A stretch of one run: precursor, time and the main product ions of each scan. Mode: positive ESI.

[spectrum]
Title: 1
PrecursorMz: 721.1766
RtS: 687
1. (117.0952, 914)
2. (402.2611, 809)
3. (431.2798, 945)
4. (438.2899, 886)
5. (447.2933, 835)
6. (460.3020, 1000)
7. (489.3237, 829)
8. (505.3354, 852)
9. (621.4175, 796)
10. (679.4611, 827)

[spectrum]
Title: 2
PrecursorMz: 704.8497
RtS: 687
1. (389.2534, 729)
2. (409.2688, 778)
3. (438.2899, 756)
4. (447.2950, 1000)
5. (467.3115, 716)
6. (496.3330, 621)
7. (505.3362, 825)
8. (563.3777, 619)
9. (621.4169, 700)
10. (679.4610, 903)

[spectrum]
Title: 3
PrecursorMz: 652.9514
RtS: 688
1. (89.0658, 659)
2. (133.0904, 656)
3. (446.2932, 700)
4. (467.3125, 1000)
5. (475.3086, 667)
6. (489.3218, 765)
7. (490.3247, 659)
8. (505.3353, 742)
9. (511.3357, 669)
10. (651.4387, 932)

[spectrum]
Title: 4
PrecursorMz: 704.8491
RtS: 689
1. (389.2539, 701)
2. (409.2703, 750)
3. (438.2908, 871)
4. (447.2955, 975)
5. (467.3121, 820)
6. (496.3341, 737)
7. (505.3371, 881)
8. (563.3781, 785)
9. (621.4206, 808)
10. (679.4628, 1000)

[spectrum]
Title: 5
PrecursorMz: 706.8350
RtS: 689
1. (389.2545, 706)
2. (409.2712, 966)
3. (438.2924, 979)
4. (447.2954, 1000)
5. (467.3129, 958)
6. (496.3316, 870)
7. (505.3376, 769)
8. (563.3787, 674)
9. (621.4208, 750)
10. (679.4625, 837)

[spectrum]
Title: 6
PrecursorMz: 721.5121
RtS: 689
1. (117.0961, 858)
2. (389.2535, 746)
3. (409.2709, 939)
4. (431.2820, 936)
5. (438.2914, 981)
6. (447.2970, 804)
7. (460.3035, 1000)
8. (467.3126, 969)
9. (489.3252, 794)
10. (563.3791, 777)

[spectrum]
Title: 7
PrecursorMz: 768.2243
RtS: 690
1. (117.0965, 973)
2. (157.1271, 702)
3. (175.1382, 1000)
4. (186.1287, 642)
5. (417.2684, 727)
6. (438.2934, 797)
7. (504.3296, 771)
8. (621.4240, 725)
9. (679.4637, 613)
10. (720.8278, 675)

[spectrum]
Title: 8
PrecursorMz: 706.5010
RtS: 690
1. (380.2495, 719)
2. (389.2546, 676)
3. (409.2715, 833)
4. (438.2927, 1000)
5. (447.2967, 993)
6. (467.3129, 953)
7. (496.3351, 810)
8. (505.3390, 827)
9. (621.4224, 721)
10. (679.4636, 929)

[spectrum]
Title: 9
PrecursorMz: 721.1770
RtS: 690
1. (117.0965, 897)
2. (402.2621, 780)
3. (431.2823, 777)
4. (438.2934, 812)
5. (447.2971, 954)
6. (460.3037, 761)
7. (489.3252, 1000)
8. (496.3357, 764)
9. (505.3382, 725)
10. (518.3469, 724)

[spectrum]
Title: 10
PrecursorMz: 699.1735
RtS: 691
1. (117.0963, 761)
2. (175.1375, 647)
3. (389.2536, 656)
4. (409.2712, 629)
5. (447.2968, 1000)
6. (467.3132, 525)
7. (505.3377, 841)
8. (563.3809, 667)
9. (621.4219, 699)
10. (679.4634, 682)

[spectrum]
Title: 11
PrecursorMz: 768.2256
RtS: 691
1. (99.0867, 481)
2. (117.0965, 1000)
3. (157.1266, 518)
4. (175.1386, 856)
5. (233.1794, 594)
6. (446.2911, 468)
7. (475.3111, 556)
8. (496.3319, 521)
9. (621.4195, 553)
10. (679.4669, 526)

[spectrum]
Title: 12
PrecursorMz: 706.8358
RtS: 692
1. (389.2550, 91)
2. (409.2714, 128)
3. (438.2931, 130)
4. (447.2975, 126)
5. (467.3155, 127)
6. (496.3361, 105)
7. (505.3389, 94)
8. (621.4235, 97)
9. (679.4661, 117)
10. (706.8256, 1000)

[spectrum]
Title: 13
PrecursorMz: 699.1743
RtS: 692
1. (117.0964, 826)
2. (175.1377, 722)
3. (389.2562, 744)
4. (438.2926, 621)
5. (447.2976, 1000)
6. (467.3153, 659)
7. (505.3376, 824)
8. (563.3817, 736)
9. (621.4223, 770)
10. (679.4654, 736)

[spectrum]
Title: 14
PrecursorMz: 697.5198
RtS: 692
1. (117.0971, 851)
2. (175.1382, 613)
3. (389.2544, 629)
4. (409.2700, 842)
5. (438.2926, 877)
6. (447.2971, 1000)
7. (467.3150, 787)
8. (496.3371, 771)
9. (505.3426, 639)
10. (563.3792, 623)

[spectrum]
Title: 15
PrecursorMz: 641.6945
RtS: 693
1. (157.1286, 54)
2. (373.2395, 48)
3. (389.2522, 51)
4. (409.2709, 55)
5. (460.3056, 54)
6. (467.3135, 50)
7. (489.3207, 47)
8. (505.3370, 56)
9. (511.3364, 53)
10. (641.6857, 1000)

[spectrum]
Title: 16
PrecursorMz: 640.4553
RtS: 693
1. (409.2695, 952)
2. (424.2748, 764)
3. (431.2836, 902)
4. (438.2893, 949)
5. (460.3079, 781)
6. (467.3124, 889)
7. (482.3192, 1000)
8. (504.3311, 724)
9. (583.8972, 747)
10. (638.4356, 784)

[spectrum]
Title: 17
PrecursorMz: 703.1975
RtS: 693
1. (389.2557, 762)
2. (409.2719, 854)
3. (438.2925, 938)
4. (447.2966, 1000)
5. (467.3140, 909)
6. (496.3350, 841)
7. (505.3382, 781)
8. (563.3807, 669)
9. (621.4230, 748)
10. (679.4663, 906)

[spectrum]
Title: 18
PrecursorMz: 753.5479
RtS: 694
1. (117.0966, 738)
2. (175.1385, 531)
3. (409.2715, 495)
4. (438.2938, 485)
5. (447.2970, 491)
6. (482.3192, 687)
7. (511.3388, 583)
8. (706.1569, 804)
9. (706.4890, 1000)
10. (706.8241, 633)

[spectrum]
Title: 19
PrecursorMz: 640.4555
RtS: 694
1. (117.0952, 926)
2. (380.2555, 933)
3. (389.2527, 880)
4. (409.2727, 919)
5. (431.2830, 844)
6. (447.2925, 883)
7. (460.3051, 1000)
8. (496.3399, 873)
9. (496.8422, 954)
10. (547.3723, 901)

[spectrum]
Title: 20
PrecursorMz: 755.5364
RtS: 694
1. (117.0962, 768)
2. (409.2726, 609)
3. (453.2964, 754)
4. (467.3133, 732)
5. (482.3199, 822)
6. (496.3330, 725)
7. (511.3411, 786)
8. (540.3616, 674)
9. (706.1537, 663)
10. (706.4909, 1000)

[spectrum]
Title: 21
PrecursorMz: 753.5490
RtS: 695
1. (117.0958, 813)
2. (175.1359, 650)
3. (409.2697, 642)
4. (419.2648, 711)
5. (424.2761, 659)
6. (438.2906, 640)
7. (447.2943, 757)
8. (482.3171, 844)
9. (496.3317, 680)
10. (706.4865, 1000)

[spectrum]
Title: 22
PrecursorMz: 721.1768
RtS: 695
1. (117.0959, 815)
2. (175.1375, 672)
3. (380.2497, 653)
4. (409.2704, 753)
5. (433.2800, 693)
6. (438.2911, 685)
7. (447.2960, 1000)
8. (460.3031, 655)
9. (467.3098, 757)
10. (563.3785, 699)

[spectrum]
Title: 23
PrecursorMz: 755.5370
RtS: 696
1. (117.0957, 904)
2. (409.2685, 850)
3. (424.2743, 974)
4. (438.2906, 915)
5. (453.2993, 925)
6. (467.3093, 891)
7. (482.3168, 924)
8. (511.3407, 915)
9. (706.4867, 1000)
10. (706.8197, 898)

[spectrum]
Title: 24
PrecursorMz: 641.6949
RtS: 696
1. (117.0949, 692)
2. (409.2691, 803)
3. (438.2888, 827)
4. (447.2902, 654)
5. (467.3102, 1000)
6. (547.3685, 779)
7. (554.3730, 800)
8. (583.3937, 704)
9. (621.4201, 683)
10. (639.3972, 868)

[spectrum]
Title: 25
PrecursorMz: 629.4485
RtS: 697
1. (117.0961, 576)
2. (226.9542, 547)
3. (409.2695, 995)
4. (431.2793, 1000)
5. (438.2881, 757)
6. (467.3091, 768)
7. (489.3203, 894)
8. (491.3192, 544)
9. (525.3497, 843)
10. (554.3751, 709)

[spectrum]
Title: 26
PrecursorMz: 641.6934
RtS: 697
1. (447.2854, 654)
2. (460.3020, 699)
3. (467.3072, 1000)
4. (496.3318, 984)
5. (505.3364, 774)
6. (525.3520, 609)
7. (534.3435, 566)
8. (554.3730, 792)
9. (563.3697, 665)
10. (639.3973, 883)

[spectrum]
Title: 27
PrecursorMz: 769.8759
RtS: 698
1. (117.0960, 1000)
2. (409.2707, 644)
3. (446.2839, 547)
4. (447.2952, 696)
5. (475.3076, 564)
6. (504.3309, 625)
7. (505.3356, 618)
8. (562.3725, 602)
9. (563.3782, 621)
10. (706.4908, 586)

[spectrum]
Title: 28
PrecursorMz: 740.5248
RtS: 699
1. (117.0962, 1000)
2. (157.1277, 703)
3. (175.1368, 719)
4. (431.2816, 858)
5. (438.2899, 709)
6. (447.2967, 884)
7. (460.3051, 844)
8. (467.3123, 801)
9. (489.3242, 687)
10. (737.5045, 858)

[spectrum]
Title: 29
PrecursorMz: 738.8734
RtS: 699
1. (117.0966, 1000)
2. (175.1370, 822)
3. (389.2554, 585)
4. (409.2695, 550)
5. (431.2826, 572)
6. (438.2922, 611)
7. (460.3041, 674)
8. (467.3139, 659)
9. (489.3215, 616)
10. (505.3371, 559)

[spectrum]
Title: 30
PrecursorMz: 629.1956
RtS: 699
1. (380.2500, 746)
2. (409.2686, 648)
3. (431.2758, 818)
4. (438.2924, 904)
5. (447.2911, 573)
6. (467.3118, 1000)
7. (467.8098, 633)
8. (489.3239, 821)
9. (496.3348, 815)
10. (525.3488, 973)

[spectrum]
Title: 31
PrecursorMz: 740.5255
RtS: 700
1. (117.0958, 834)
2. (409.2701, 821)
3. (431.2820, 688)
4. (438.2902, 1000)
5. (447.2930, 755)
6. (460.3033, 919)
7. (467.3114, 993)
8. (489.3229, 714)
9. (496.3329, 671)
10. (737.5015, 796)

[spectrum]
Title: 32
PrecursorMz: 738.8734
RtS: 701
1. (117.0962, 971)
2. (175.1373, 1000)
3. (431.2829, 864)
4. (438.2911, 809)
5. (447.2922, 926)
6. (489.3229, 969)
7. (518.3451, 754)
8. (621.4186, 823)
9. (665.4489, 840)
10. (723.4847, 807)

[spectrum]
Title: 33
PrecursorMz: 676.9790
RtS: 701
1. (117.0961, 1000)
2. (175.1368, 717)
3. (460.3048, 814)
4. (468.3032, 637)
5. (475.3063, 887)
6. (496.3305, 786)
7. (497.3214, 794)
8. (518.3397, 642)
9. (563.3769, 753)
10. (613.4059, 774)

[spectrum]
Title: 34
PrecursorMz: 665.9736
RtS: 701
1. (438.2875, 689)
2. (446.2866, 741)
3. (447.2904, 704)
4. (467.3156, 609)
5. (475.3085, 766)
6. (496.3280, 683)
7. (504.3286, 607)
8. (525.3475, 695)
9. (591.3969, 680)
10. (663.4413, 1000)

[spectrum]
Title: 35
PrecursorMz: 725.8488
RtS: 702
1. (409.2695, 762)
2. (438.2920, 1000)
3. (447.2933, 748)
4. (467.3112, 818)
5. (496.3312, 679)
6. (505.3336, 564)
7. (621.4171, 571)
8. (679.4631, 612)
9. (706.1530, 922)
10. (706.4863, 957)

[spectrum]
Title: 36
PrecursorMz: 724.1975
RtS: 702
1. (117.0953, 836)
2. (438.2902, 1000)
3. (447.2940, 991)
4. (467.3111, 893)
5. (505.3379, 854)
6. (679.4611, 854)
7. (706.1477, 809)
8. (706.4885, 823)
9. (720.8270, 830)
10. (721.1593, 987)

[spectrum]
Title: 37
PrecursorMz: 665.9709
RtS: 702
1. (117.0952, 1000)
2. (133.0918, 642)
3. (226.9542, 923)
4. (417.2683, 723)
5. (438.2870, 709)
6. (467.3110, 675)
7. (475.3063, 657)
8. (504.3245, 776)
9. (525.3574, 751)
10. (663.4414, 772)

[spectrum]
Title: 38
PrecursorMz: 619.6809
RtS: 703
1. (117.0956, 773)
2. (380.2506, 1000)
3. (402.2574, 629)
4. (409.2672, 959)
5. (438.2963, 973)
6. (496.3307, 615)
7. (496.8296, 649)
8. (525.3533, 653)
9. (547.3624, 725)
10. (617.3959, 745)

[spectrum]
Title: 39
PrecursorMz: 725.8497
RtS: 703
1. (409.2696, 907)
2. (438.2896, 983)
3. (447.2931, 939)
4. (467.3107, 1000)
5. (496.3348, 986)
6. (505.3355, 918)
7. (525.3517, 760)
8. (563.3789, 726)
9. (621.4167, 853)
10. (679.4584, 898)

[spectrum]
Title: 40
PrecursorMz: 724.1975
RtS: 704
1. (175.1369, 648)
2. (389.2525, 663)
3. (409.2701, 876)
4. (438.2873, 862)
5. (447.2939, 978)
6. (467.3086, 1000)
7. (496.3310, 863)
8. (505.3349, 683)
9. (621.4189, 704)
10. (679.4622, 887)

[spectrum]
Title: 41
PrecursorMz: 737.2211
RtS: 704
1. (117.0953, 880)
2. (402.2604, 848)
3. (431.2841, 892)
4. (438.2881, 854)
5. (447.2933, 864)
6. (460.3044, 867)
7. (467.3107, 1000)
8. (489.3229, 797)
9. (496.3327, 687)
10. (518.3436, 694)

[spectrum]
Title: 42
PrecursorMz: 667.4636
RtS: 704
1. (389.2529, 279)
2. (438.2873, 313)
3. (453.2954, 326)
4. (467.3099, 322)
5. (475.3089, 320)
6. (496.3345, 271)
7. (504.3284, 287)
8. (525.3494, 258)
9. (583.3924, 250)
10. (665.9568, 1000)

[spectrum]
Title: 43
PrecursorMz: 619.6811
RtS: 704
1. (117.0958, 589)
2. (380.2486, 589)
3. (438.2928, 1000)
4. (467.3128, 872)
5. (496.3316, 918)
6. (525.3527, 596)
7. (554.3740, 857)
8. (583.3951, 572)
9. (617.4128, 893)
10. (617.9097, 675)

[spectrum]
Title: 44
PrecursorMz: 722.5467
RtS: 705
1. (117.0957, 617)
2. (389.2520, 651)
3. (409.2687, 762)
4. (438.2895, 1000)
5. (447.2945, 792)
6. (467.3105, 948)
7. (496.3316, 789)
8. (505.3356, 763)
9. (621.4208, 661)
10. (679.4601, 752)

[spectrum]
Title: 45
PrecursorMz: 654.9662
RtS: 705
1. (117.0944, 668)
2. (388.2482, 622)
3. (446.2881, 777)
4. (482.3081, 722)
5. (511.3341, 599)
6. (533.3533, 688)
7. (540.3552, 773)
8. (651.9382, 637)
9. (652.4380, 804)
10. (652.6845, 1000)

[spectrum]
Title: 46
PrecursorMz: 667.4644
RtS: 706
1. (117.0960, 318)
2. (409.2682, 299)
3. (438.2859, 312)
4. (467.3096, 355)
5. (496.3329, 268)
6. (525.3509, 405)
7. (533.3543, 279)
8. (562.3691, 374)
9. (665.4523, 272)
10. (665.9583, 1000)

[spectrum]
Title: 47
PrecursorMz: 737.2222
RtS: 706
1. (117.0957, 827)
2. (175.1353, 668)
3. (380.2490, 696)
4. (409.2694, 825)
5. (431.2790, 1000)
6. (438.2885, 903)
7. (460.3042, 791)
8. (489.3246, 917)
9. (518.3451, 692)
10. (679.4572, 702)

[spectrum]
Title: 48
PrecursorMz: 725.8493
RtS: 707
1. (380.2485, 612)
2. (409.2685, 848)
3. (438.2904, 1000)
4. (447.2927, 836)
5. (467.3094, 938)
6. (496.3308, 851)
7. (505.3340, 666)
8. (525.3514, 626)
9. (621.4173, 663)
10. (679.4608, 787)

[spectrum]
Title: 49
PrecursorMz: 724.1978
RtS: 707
1. (117.0957, 624)
2. (409.2681, 802)
3. (438.2899, 1000)
4. (447.2945, 854)
5. (467.3098, 912)
6. (496.3312, 868)
7. (505.3343, 735)
8. (563.3781, 688)
9. (621.4181, 807)
10. (679.4615, 906)

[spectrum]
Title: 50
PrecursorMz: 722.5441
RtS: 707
1. (117.0957, 694)
2. (389.2523, 721)
3. (409.2691, 913)
4. (438.2891, 860)
5. (447.2928, 832)
6. (467.3098, 1000)
7. (496.3315, 767)
8. (505.3366, 701)
9. (621.4182, 683)
10. (679.4606, 736)

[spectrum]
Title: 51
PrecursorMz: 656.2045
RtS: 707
1. (117.0947, 1000)
2. (409.2638, 678)
3. (446.2865, 703)
4. (453.2952, 761)
5. (496.3354, 644)
6. (533.3523, 720)
7. (562.3632, 578)
8. (569.3770, 634)
9. (577.3776, 644)
10. (584.3867, 624)

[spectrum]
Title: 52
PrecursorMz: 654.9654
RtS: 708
1. (117.0964, 917)
2. (361.2240, 706)
3. (424.2715, 727)
4. (467.3124, 1000)
5. (468.2974, 724)
6. (482.3130, 865)
7. (511.3380, 883)
8. (518.3413, 804)
9. (526.3467, 933)
10. (652.6868, 718)

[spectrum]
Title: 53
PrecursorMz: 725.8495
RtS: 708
1. (389.2516, 636)
2. (409.2680, 773)
3. (438.2888, 1000)
4. (447.2939, 809)
5. (467.3105, 993)
6. (496.3311, 841)
7. (505.3352, 707)
8. (563.3769, 615)
9. (621.4197, 658)
10. (679.4596, 910)

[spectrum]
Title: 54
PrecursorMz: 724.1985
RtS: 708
1. (389.2513, 754)
2. (409.2681, 769)
3. (438.2888, 875)
4. (447.2932, 1000)
5. (467.3106, 882)
6. (496.3309, 801)
7. (505.3349, 794)
8. (563.3779, 696)
9. (621.4183, 891)
10. (679.4593, 951)

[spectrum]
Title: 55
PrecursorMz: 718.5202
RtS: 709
1. (117.0952, 804)
2. (175.1370, 605)
3. (389.2529, 608)
4. (409.2691, 655)
5. (438.2901, 688)
6. (447.2936, 1000)
7. (467.3098, 606)
8. (505.3354, 781)
9. (563.3779, 641)
10. (621.4167, 632)

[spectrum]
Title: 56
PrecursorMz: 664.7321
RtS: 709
1. (157.1272, 861)
2. (226.9544, 686)
3. (380.2484, 758)
4. (389.2519, 604)
5. (438.2889, 946)
6. (447.2898, 617)
7. (496.3307, 1000)
8. (525.3519, 941)
9. (612.4118, 586)
10. (645.1829, 608)

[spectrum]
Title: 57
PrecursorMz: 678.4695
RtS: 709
1. (117.0964, 427)
2. (389.2531, 486)
3. (409.2681, 451)
4. (438.2891, 531)
5. (467.3092, 617)
6. (505.3292, 456)
7. (525.3548, 546)
8. (554.3753, 522)
9. (583.3943, 453)
10. (676.9616, 1000)

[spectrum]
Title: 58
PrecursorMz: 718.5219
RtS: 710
1. (117.0957, 807)
2. (409.2674, 663)
3. (438.2898, 690)
4. (447.2933, 1000)
5. (467.3089, 815)
6. (496.3307, 643)
7. (505.3345, 830)
8. (563.3767, 713)
9. (621.4188, 901)
10. (679.4587, 734)

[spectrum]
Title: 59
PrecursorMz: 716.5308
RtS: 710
1. (117.0958, 436)
2. (175.1367, 380)
3. (409.2690, 493)
4. (438.2903, 391)
5. (447.2923, 387)
6. (467.3119, 525)
7. (563.3782, 373)
8. (714.4777, 517)
9. (714.7273, 1000)
10. (714.9797, 862)

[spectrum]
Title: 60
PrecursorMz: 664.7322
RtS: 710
1. (117.0964, 847)
2. (438.2859, 831)
3. (467.3125, 780)
4. (496.3293, 834)
5. (525.3492, 1000)
6. (525.8546, 668)
7. (554.3721, 735)
8. (554.8724, 812)
9. (583.3950, 809)
10. (645.4261, 679)

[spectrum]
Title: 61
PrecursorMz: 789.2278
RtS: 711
1. (389.2528, 658)
2. (446.2869, 990)
3. (467.3136, 672)
4. (475.3052, 737)
5. (504.3288, 768)
6. (505.3383, 791)
7. (533.3510, 809)
8. (562.3740, 899)
9. (725.8362, 1000)
10. (740.5145, 879)

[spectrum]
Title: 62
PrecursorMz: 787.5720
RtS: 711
1. (99.0851, 456)
2. (117.0954, 1000)
3. (157.1273, 576)
4. (175.1364, 558)
5. (409.2703, 433)
6. (447.2957, 625)
7. (554.3735, 442)
8. (637.4146, 397)
9. (737.5034, 576)
10. (740.5062, 437)

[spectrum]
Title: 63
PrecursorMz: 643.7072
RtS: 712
1. (380.2485, 653)
2. (388.2450, 591)
3. (438.2847, 516)
4. (446.2927, 779)
5. (447.3024, 607)
6. (497.3219, 684)
7. (640.4082, 1000)
8. (640.9100, 960)
9. (641.4180, 897)
10. (641.9274, 586)

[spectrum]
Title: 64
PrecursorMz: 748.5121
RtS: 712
1. (725.4968, 773)
2. (725.8329, 1000)
3. (726.1661, 696)
4. (726.5023, 360)
5. (726.8350, 139)
6. (727.1697, 50)
7. (744.8372, 106)
8. (745.1744, 106)
9. (745.5092, 46)
10. (745.8398, 30)

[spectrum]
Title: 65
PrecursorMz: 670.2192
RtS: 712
1. (226.9549, 69)
2. (656.1909, 65)
3. (656.4382, 58)
4. (666.7070, 156)
5. (666.9468, 578)
6. (667.1967, 1000)
7. (667.4465, 846)
8. (667.6950, 440)
9. (667.9500, 191)
10. (668.1979, 78)

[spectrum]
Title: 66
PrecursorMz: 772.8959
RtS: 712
1. (117.0949, 323)
2. (409.2665, 374)
3. (424.2801, 309)
4. (438.2895, 359)
5. (467.3096, 369)
6. (725.4976, 900)
7. (725.8329, 1000)
8. (726.1701, 438)
9. (726.5054, 338)
10. (737.5001, 314)

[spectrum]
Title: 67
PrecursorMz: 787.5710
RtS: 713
1. (117.0955, 900)
2. (175.1364, 1000)
3. (186.1276, 517)
4. (233.1771, 519)
5. (409.2659, 501)
6. (417.2656, 551)
7. (467.3137, 523)
8. (504.3269, 562)
9. (533.3540, 497)
10. (621.4200, 504)

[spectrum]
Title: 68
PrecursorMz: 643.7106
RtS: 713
1. (117.0978, 858)
2. (133.0913, 730)
3. (409.2667, 741)
4. (425.2615, 698)
5. (467.3073, 810)
6. (490.3151, 698)
7. (496.3324, 1000)
8. (525.3518, 735)
9. (640.4100, 979)
10. (640.9100, 706)

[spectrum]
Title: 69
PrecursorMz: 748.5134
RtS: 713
1. (725.4966, 848)
2. (725.8316, 1000)
3. (726.1672, 695)
4. (726.4999, 365)
5. (726.8392, 137)
6. (727.1699, 35)
7. (744.8370, 131)
8. (745.1774, 152)
9. (745.5090, 77)
10. (745.8411, 51)

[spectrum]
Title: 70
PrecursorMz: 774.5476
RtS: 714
1. (117.0957, 375)
2. (424.2721, 373)
3. (438.2870, 424)
4. (453.2950, 369)
5. (467.3060, 414)
6. (482.3155, 374)
7. (511.3352, 307)
8. (725.4992, 801)
9. (725.8351, 1000)
10. (726.1643, 594)

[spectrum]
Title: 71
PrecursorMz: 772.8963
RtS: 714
1. (117.0944, 601)
2. (175.1355, 507)
3. (447.2946, 481)
4. (453.2905, 460)
5. (467.3108, 485)
6. (540.3553, 460)
7. (725.4993, 883)
8. (725.8332, 1000)
9. (726.1628, 441)
10. (767.5095, 509)

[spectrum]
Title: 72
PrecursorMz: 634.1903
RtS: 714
1. (158.9690, 858)
2. (226.9552, 973)
3. (366.2336, 544)
4. (431.2749, 534)
5. (433.2817, 527)
6. (438.2924, 608)
7. (453.2918, 581)
8. (475.3023, 615)
9. (562.3738, 537)
10. (631.4020, 1000)

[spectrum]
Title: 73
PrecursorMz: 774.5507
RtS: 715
1. (117.0956, 536)
2. (175.1353, 417)
3. (409.2672, 418)
4. (424.2758, 449)
5. (438.2882, 485)
6. (453.2946, 424)
7. (482.3162, 524)
8. (725.4985, 1000)
9. (725.8331, 905)
10. (726.1683, 639)

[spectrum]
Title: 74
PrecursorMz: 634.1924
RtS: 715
1. (117.0943, 414)
2. (158.9704, 319)
3. (226.9533, 1000)
4. (395.2544, 422)
5. (424.2737, 505)
6. (431.2821, 368)
7. (467.8150, 321)
8. (504.3234, 439)
9. (525.3554, 371)
10. (631.4086, 514)

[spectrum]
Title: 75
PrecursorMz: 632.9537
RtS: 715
1. (90.9831, 381)
2. (158.9678, 571)
3. (186.1269, 341)
4. (226.9548, 1000)
5. (405.2527, 361)
6. (409.2666, 354)
7. (467.3070, 359)
8. (630.4152, 354)
9. (630.6726, 370)
10. (631.3987, 783)

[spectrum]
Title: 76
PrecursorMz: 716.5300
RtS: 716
1. (389.2499, 294)
2. (409.2657, 311)
3. (438.2902, 347)
4. (447.2939, 310)
5. (467.3108, 316)
6. (505.3348, 356)
7. (525.3507, 291)
8. (714.4782, 526)
9. (714.7264, 1000)
10. (714.9767, 600)

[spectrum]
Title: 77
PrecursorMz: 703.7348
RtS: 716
1. (115.0825, 787)
2. (117.0946, 629)
3. (226.9522, 1000)
4. (417.2671, 734)
5. (424.2773, 697)
6. (447.2822, 772)
7. (511.3370, 491)
8. (540.3541, 547)
9. (563.3672, 657)
10. (591.3921, 584)

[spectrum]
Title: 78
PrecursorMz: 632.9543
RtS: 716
1. (158.9670, 621)
2. (226.9546, 1000)
3. (409.2679, 544)
4. (438.2920, 453)
5. (447.2924, 505)
6. (496.3312, 465)
7. (511.3336, 460)
8. (525.3532, 597)
9. (540.3609, 505)
10. (631.4063, 849)

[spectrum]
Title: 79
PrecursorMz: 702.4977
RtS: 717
1. (117.0943, 942)
2. (133.0896, 907)
3. (175.1354, 634)
4. (226.9541, 1000)
5. (424.2723, 810)
6. (447.2867, 649)
7. (461.2915, 595)
8. (496.3238, 595)
9. (569.3745, 807)
10. (698.9547, 669)

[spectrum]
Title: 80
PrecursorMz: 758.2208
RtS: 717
1. (117.0950, 614)
2. (175.1358, 1000)
3. (431.2756, 645)
4. (438.2868, 970)
5. (460.3001, 646)
6. (467.3116, 963)
7. (496.3354, 709)
8. (621.4127, 722)
9. (679.4661, 651)
10. (737.5100, 662)

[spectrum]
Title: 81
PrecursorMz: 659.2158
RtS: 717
1. (438.2906, 37)
2. (644.9293, 42)
3. (645.1805, 71)
4. (655.9385, 491)
5. (656.1899, 1000)
6. (656.4384, 709)
7. (656.6322, 39)
8. (656.6901, 428)
9. (656.9435, 229)
10. (657.1928, 79)

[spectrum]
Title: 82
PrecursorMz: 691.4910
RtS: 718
1. (133.0890, 662)
2. (175.1371, 1000)
3. (409.2683, 796)
4. (439.2829, 703)
5. (496.8301, 610)
6. (511.3342, 724)
7. (548.3605, 669)
8. (613.4104, 600)
9. (689.2075, 700)
10. (689.4515, 928)

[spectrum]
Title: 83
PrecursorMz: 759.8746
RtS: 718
1. (99.0855, 816)
2. (117.0952, 1000)
3. (175.1369, 813)
4. (380.2475, 848)
5. (409.2680, 826)
6. (431.2808, 926)
7. (433.2809, 802)
8. (438.2881, 904)
9. (447.2936, 800)
10. (489.3218, 859)

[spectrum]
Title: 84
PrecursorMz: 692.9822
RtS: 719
1. (117.0952, 1000)
2. (133.0894, 643)
3. (175.1362, 707)
4. (226.9531, 590)
5. (526.3448, 604)
6. (540.3596, 694)
7. (555.3641, 646)
8. (569.3730, 556)
9. (681.4517, 554)
10. (691.4683, 865)

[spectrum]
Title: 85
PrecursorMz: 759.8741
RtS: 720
1. (409.2676, 745)
2. (431.2805, 1000)
3. (433.2775, 564)
4. (438.2857, 685)
5. (460.3045, 691)
6. (467.3071, 687)
7. (489.3209, 806)
8. (496.3288, 606)
9. (518.3438, 658)
10. (737.5002, 620)

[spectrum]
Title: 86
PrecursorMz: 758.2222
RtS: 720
1. (117.0952, 1000)
2. (175.1347, 611)
3. (380.2499, 651)
4. (431.2802, 776)
5. (433.2800, 599)
6. (447.2931, 687)
7. (460.3014, 767)
8. (496.3306, 635)
9. (563.3796, 566)
10. (737.4933, 660)

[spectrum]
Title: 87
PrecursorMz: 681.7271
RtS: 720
1. (381.2354, 512)
2. (417.2652, 551)
3. (490.3115, 551)
4. (504.3269, 1000)
5. (577.3745, 617)
6. (591.3848, 692)
7. (678.2029, 596)
8. (678.4491, 949)
9. (678.6968, 545)
10. (679.4599, 514)

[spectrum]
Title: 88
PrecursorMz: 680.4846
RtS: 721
1. (175.1390, 464)
2. (446.2809, 505)
3. (467.3106, 527)
4. (519.3284, 446)
5. (570.3770, 482)
6. (577.3839, 437)
7. (677.4090, 813)
8. (677.4634, 734)
9. (677.9531, 1000)
10. (678.4486, 683)

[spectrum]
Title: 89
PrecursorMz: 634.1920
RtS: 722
1. (117.0955, 690)
2. (226.9545, 879)
3. (374.2281, 627)
4. (409.2670, 735)
5. (467.3069, 857)
6. (496.3306, 699)
7. (505.3324, 684)
8. (525.3502, 1000)
9. (554.3711, 660)
10. (583.3923, 636)

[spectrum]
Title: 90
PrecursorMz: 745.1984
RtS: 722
1. (389.2520, 659)
2. (409.2672, 957)
3. (438.2876, 886)
4. (447.2942, 728)
5. (467.3102, 798)
6. (496.3285, 687)
7. (679.4547, 791)
8. (725.4975, 1000)
9. (725.8331, 766)
10. (737.4991, 628)

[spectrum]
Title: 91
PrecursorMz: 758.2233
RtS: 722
1. (117.0958, 1000)
2. (175.1370, 880)
3. (409.2698, 954)
4. (447.2897, 910)
5. (460.3051, 999)
6. (467.3076, 807)
7. (489.3238, 960)
8. (621.4168, 796)
9. (679.4573, 876)
10. (737.5024, 811)

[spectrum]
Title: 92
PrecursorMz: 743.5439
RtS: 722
1. (409.2664, 705)
2. (438.2887, 859)
3. (447.2925, 651)
4. (467.3089, 818)
5. (496.3298, 614)
6. (505.3331, 688)
7. (679.4562, 831)
8. (725.4931, 698)
9. (737.4997, 691)
10. (740.5032, 1000)

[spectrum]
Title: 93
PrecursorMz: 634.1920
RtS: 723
1. (117.0960, 693)
2. (226.9524, 904)
3. (389.2514, 725)
4. (409.2663, 1000)
5. (438.2944, 815)
6. (461.2906, 682)
7. (467.3109, 801)
8. (519.3365, 749)
9. (525.8522, 666)
10. (554.3661, 702)

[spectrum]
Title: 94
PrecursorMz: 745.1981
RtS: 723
1. (389.2519, 590)
2. (409.2688, 924)
3. (438.2907, 970)
4. (447.2950, 755)
5. (467.3096, 1000)
6. (496.3312, 864)
7. (525.3502, 630)
8. (679.4600, 613)
9. (725.8334, 767)
10. (737.5017, 736)

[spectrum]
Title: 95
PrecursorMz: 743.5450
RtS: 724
1. (117.0954, 643)
2. (409.2687, 659)
3. (438.2901, 681)
4. (447.2959, 795)
5. (467.3115, 1000)
6. (496.3308, 701)
7. (621.4181, 590)
8. (679.4568, 716)
9. (737.5030, 807)
10. (740.5026, 974)

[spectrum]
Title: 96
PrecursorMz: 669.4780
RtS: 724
1. (175.1361, 170)
2. (226.9552, 174)
3. (577.3787, 144)
4. (665.9561, 563)
5. (666.2040, 823)
6. (666.4557, 1000)
7. (666.7097, 580)
8. (666.9557, 380)
9. (667.2042, 391)
10. (667.4478, 303)

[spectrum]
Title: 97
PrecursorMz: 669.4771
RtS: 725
1. (117.0947, 192)
2. (226.9541, 291)
3. (519.3394, 212)
4. (665.9571, 538)
5. (666.2070, 837)
6. (666.4592, 1000)
7. (666.7087, 607)
8. (666.9547, 553)
9. (667.2031, 277)
10. (667.4509, 272)

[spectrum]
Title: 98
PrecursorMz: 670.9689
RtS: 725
1. (175.1378, 909)
2. (424.2755, 710)
3. (439.2822, 603)
4. (497.3226, 626)
5. (504.3307, 842)
6. (526.3441, 640)
7. (533.3497, 1000)
8. (562.3754, 600)
9. (667.4468, 807)
10. (669.4326, 685)

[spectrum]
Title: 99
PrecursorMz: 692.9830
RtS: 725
1. (99.0859, 688)
2. (117.0960, 954)
3. (175.1363, 773)
4. (380.2535, 715)
5. (438.7943, 657)
6. (447.2919, 815)
7. (467.3105, 1000)
8. (489.3241, 759)
9. (496.3304, 699)
10. (691.4755, 913)

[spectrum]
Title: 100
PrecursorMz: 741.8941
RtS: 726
1. (380.2505, 648)
2. (409.2686, 710)
3. (438.2926, 1000)
4. (447.2963, 663)
5. (467.3125, 994)
6. (496.3343, 924)
7. (505.3364, 805)
8. (525.3528, 777)
9. (621.4206, 621)
10. (679.4608, 631)

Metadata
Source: Mus musculus
Acquired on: impact
Preparation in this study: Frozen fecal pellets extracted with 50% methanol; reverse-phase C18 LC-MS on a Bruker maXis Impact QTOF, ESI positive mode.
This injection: material: feces; treatment: uninfected control; method: LC-MS C18 positive ESI, maXis Impact; time: day 17 post-infection; extract: 50% methanol; latitude and longitude as deposited: 32.84 N, 117.26 W; infection phase: post; health: healthy
Keywords: Chagas, fecal, Trypanosoma cruzi
Accession: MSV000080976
